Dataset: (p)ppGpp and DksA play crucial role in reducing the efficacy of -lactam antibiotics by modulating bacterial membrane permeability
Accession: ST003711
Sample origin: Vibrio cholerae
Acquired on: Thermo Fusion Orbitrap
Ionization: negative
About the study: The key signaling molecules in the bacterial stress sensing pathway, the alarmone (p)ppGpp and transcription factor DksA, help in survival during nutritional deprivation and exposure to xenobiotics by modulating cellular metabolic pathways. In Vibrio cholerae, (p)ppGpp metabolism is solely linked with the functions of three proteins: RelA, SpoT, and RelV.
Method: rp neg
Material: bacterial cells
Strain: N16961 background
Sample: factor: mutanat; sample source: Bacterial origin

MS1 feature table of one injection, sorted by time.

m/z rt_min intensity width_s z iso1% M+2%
190.9284 0.05 3.2e6 10 1 3 1
146.9385 0.05 2.3e6 10 1 2 1
336.8589 0.05 1.4e6 6 - - -
308.8640 0.05 4.3e5 6 - - -
224.9088 0.05 4.2e5 8 - - -
207.9186 0.05 4.1e5 11 - - -
102.9486 0.05 3.2e5 10 - - -
307.8562 0.05 2.6e5 6 - - -
188.9331 0.05 1.9e5 10 - - -
352.8536 0.05 1.9e5 6 - - -
386.8413 0.05 1.9e5 8 - - -
163.9287 0.05 1.6e5 8 - - -
144.9432 0.05 1.5e5 8 - - -
338.8589 0.05 1.2e5 6 - - -
189.9316 0.05 1.1e5 15 - - -
123.9463 0.05 1.0e5 10 - - -
103.9201 0.05 8.1e4 11 - - -
420.8413 0.05 7.8e4 10 - - -
191.9289 0.05 7.2e4 10 - - -
145.9416 0.05 6.6e4 17 - - -
147.9390 0.05 6.0e4 6 - - -
328.8268 0.05 4.9e4 6 - - -
241.8990 0.08 2.5e5 17 - - -
472.8337 0.11 5.0e4 18 - - -
146.9233 0.23 5.7e4 11 - - -
134.8647 0.35 7.8e4 21 - - -
132.8677 0.38 1.3e5 25 - - -
206.9727 0.41 1.1e5 12 - - -
192.9288 0.43 1.1e5 34 1 4 -
146.9233 0.43 9.3e4 16 - - -
243.8995 0.43 6.6e4 18 - - -
256.9553 0.43 6.6e4 28 - - -
146.9658 0.46 6.1e5 32 - - -
96.9599 0.46 5.8e4 14 - - -
134.8659 0.46 4.8e4 23 - - -
116.9284 0.49 6.0e5 14 - - -
235.9262 0.49 4.5e5 16 1 4 -
207.9312 0.49 2.3e5 14 1 3 -
145.9307 0.49 1.4e5 14 - - -
117.9285 0.49 6.8e4 14 - - -
239.9032 0.49 6.2e4 12 - - -
285.9087 0.49 5.1e4 14 - - -
158.9784 0.52 1.2e6 5 1 13 15
174.9560 0.52 5.4e5 7 - - -
130.9835 0.52 2.0e5 5 - - -
225.8973 0.52 6.5e4 11 - - -
215.8685 0.52 5.7e4 9 - - -
93.0077 0.52 4.2e4 9 - - -
306.9393 0.52 4.1e4 5 - - -
226.9661 0.55 3.7e5 7 - - -
242.9437 0.55 1.2e5 5 - - -
112.9854 0.58 8.9e6 5 1 2 1
248.9606 0.58 4.6e6 5 - - -
316.9480 0.58 3.7e6 5 - - -
180.9730 0.58 1.5e6 5 - - -
338.9889 0.58 2.8e5 9 - - -
129.9756 0.58 2.2e5 5 - - -
362.9410 0.58 2.1e5 5 - - -
360.9708 0.58 1.0e5 9 - - -
164.9569 0.61 5.1e5 5 - - -
128.9594 0.61 1.8e5 5 - - -
434.8625 0.61 1.2e5 11 - - -
102.9566 0.64 2.8e6 5 - - -
104.9536 0.64 9.5e5 5 - - -
118.9306 0.64 1.0e5 7 - - -
92.9279 0.67 6.6e6 5 - - -
94.9249 0.67 4.3e6 5 - - -
152.8836 0.67 1.1e6 5 - - -
150.8865 0.67 1.1e6 5 - - -
154.9281 0.67 9.2e5 7 - - -
96.9219 0.67 7.0e5 5 - - -
108.9018 0.67 5.1e5 7 - - -
212.8869 0.67 4.4e5 7 - - -
110.8988 0.67 3.4e5 5 - - -
156.9252 0.67 2.9e5 7 - - -
214.8840 0.67 2.8e5 7 - - -
272.0074 0.67 1.9e5 5 - - -
374.9398 0.67 9.4e4 9 - - -
226.9495 0.67 7.6e4 7 - - -
136.9175 0.67 6.6e4 7 - - -
228.9645 0.67 6.6e4 16 - - -
170.9021 0.67 5.6e4 7 - - -
274.8873 0.67 4.4e4 5 - - -
80.9747 0.70 3.1e6 7 1 1 44
204.0045 0.70 2.1e6 5 1 5 33
214.0487 0.70 1.5e6 7 - - -
266.0049 0.70 1.1e6 5 - - -
132.9462 0.70 7.4e5 7 - - -
162.8390 0.70 2.9e5 16 - - -
160.8420 0.70 2.8e5 16 - - -
134.9432 0.70 2.6e5 7 - - -
316.9812 0.70 2.3e5 9 - - -
78.9589 0.70 2.1e5 12 - - -
153.8685 0.70 2.1e5 7 - - -
168.0278 0.70 1.5e5 5 - - -
216.9285 0.70 1.4e5 9 - - -
155.8655 0.70 1.4e5 7 - - -
286.9706 0.70 1.2e5 7 - - -
219.9785 0.70 1.0e5 7 - - -
303.0020 0.70 9.8e4 5 - - -
378.9814 0.70 8.9e4 9 - - -
132.0301 0.70 8.1e4 5 - - -
164.8361 0.70 7.9e4 14 - - -
145.0619 0.70 7.4e4 5 - - -
348.9709 0.70 7.3e4 5 - - -
318.9783 0.70 7.2e4 9 - - -
198.9179 0.70 4.0e4 5 - - -
146.0458 0.73 2.3e7 7 1 6 1
197.8081 0.73 4.4e6 12 1 2 50
195.8112 0.73 3.5e6 12 - - -
245.0433 0.73 2.9e6 7 1 6 -
96.9694 0.73 2.2e6 11 - - -
259.0226 0.73 2.0e6 9 1 6 1
128.0352 0.73 1.6e6 7 - - -
229.0120 0.73 1.5e6 7 1 5 -
215.0328 0.73 9.7e5 7 - - -
171.0063 0.73 8.3e5 9 1 3 -
102.0559 0.73 7.7e5 7 - - -
168.9907 0.73 6.0e5 7 - - -
201.8020 0.73 5.1e5 11 - - -
237.0617 0.73 5.0e5 7 1 9 -
194.9466 0.73 4.6e5 7 - - -
300.0491 0.73 4.5e5 7 1 11 -
195.0511 0.73 3.7e5 5 1 6 -
217.0299 0.73 3.1e5 7 - - -
176.9359 0.73 2.5e5 7 - - -
356.9995 0.73 2.3e5 7 - - -
313.0444 0.73 2.3e5 7 1 9 -
318.0598 0.73 1.5e5 7 1 10 -
289.0332 0.73 1.5e5 9 - - -
326.9890 0.73 1.4e5 5 - - -
174.8395 0.73 1.2e5 7 - - -
172.8425 0.73 1.2e5 7 - - -
266.9678 0.73 9.8e4 5 - - -
270.9109 0.73 8.6e4 7 - - -
196.8114 0.73 7.8e4 12 - - -
152.9957 0.73 6.6e4 5 - - -
358.0547 0.73 5.3e4 7 - - -
203.0822 0.73 5.2e4 12 - - -
203.7991 0.73 4.2e4 11 - - -
211.0014 0.73 4.2e4 7 - - -
176.8365 0.73 4.1e4 7 - - -
213.0170 0.76 5.0e5 9 1 6 -
179.0561 0.76 7.4e4 9 - - -
331.0551 0.76 5.8e4 9 - - -
256.0596 0.79 9.1e5 7 1 9 33
606.0747 0.79 8.0e5 12 1 18 5
233.0781 0.79 6.5e5 7 - - -
173.0568 0.79 2.0e5 5 - - -
290.0996 0.79 1.9e5 7 - - -
439.0860 0.79 1.8e5 9 1 16 -
185.0222 0.79 1.8e5 7 - - -
565.0481 0.79 1.4e5 16 1 18 -
187.0193 0.79 4.5e4 7 - - -
377.0859 0.82 1.3e6 9 1 13 31
387.1147 0.82 1.1e6 5 1 14 -
105.0192 0.82 4.1e5 7 - - -
539.1388 0.82 3.1e5 5 - - -
177.0405 0.82 3.0e5 7 - - -
341.1091 0.82 2.9e5 7 - - -
266.0884 0.82 2.1e5 7 - - -
425.0809 0.82 1.9e5 5 - - -
701.1918 0.82 1.1e5 5 - - -
87.0086 0.82 1.1e5 253 - - -
220.0828 0.82 9.7e4 7 - - -
215.8685 0.82 7.3e4 12 - - -
142.9750 0.82 6.0e4 19 - - -
149.0455 0.82 5.1e4 7 - - -
601.1392 0.82 4.8e4 7 - - -
119.0349 0.82 4.6e4 7 - - -
260.0890 0.82 4.4e4 9 - - -
375.1161 0.82 4.1e4 5 - - -
322.0448 0.85 4.0e5 7 - - -
205.8397 0.85 3.1e5 14 1 2 93
549.1676 0.85 3.0e5 7 1 21 -
304.1153 0.85 1.1e5 7 - - -
225.8974 0.85 1.0e5 50 - - -
209.8338 0.85 9.1e4 14 - - -
711.2207 0.85 8.5e4 7 - - -
558.0647 0.85 8.4e4 7 - - -
102.9567 0.85 7.3e4 14 - - -
618.0859 0.85 5.7e4 7 - - -
217.8656 0.85 5.4e4 11 - - -
404.1048 0.85 4.5e4 7 - - -
161.8498 0.85 4.0e4 14 - - -
163.8469 0.85 4.0e4 14 - - -
155.0097 0.88 2.8e5 9 - - -
96.9600 0.88 8.7e4 11 - - -
475.1307 0.88 5.4e4 11 - - -
222.8299 0.88 4.1e4 12 - - -
224.8270 0.88 4.0e4 12 - - -
221.9025 0.91 1.9e5 12 1 5 33
190.9729 0.91 1.8e5 11 - - -
293.8559 0.91 1.4e5 11 - - -
261.8733 0.91 4.3e4 9 - - -
297.8500 0.91 4.2e4 7 - - -
257.8792 0.94 4.1e5 11 1 4 66
289.0179 0.94 4.0e5 11 1 9 2
338.9889 0.94 3.7e5 57 1 7 -
257.8193 0.94 2.0e5 23 - - -
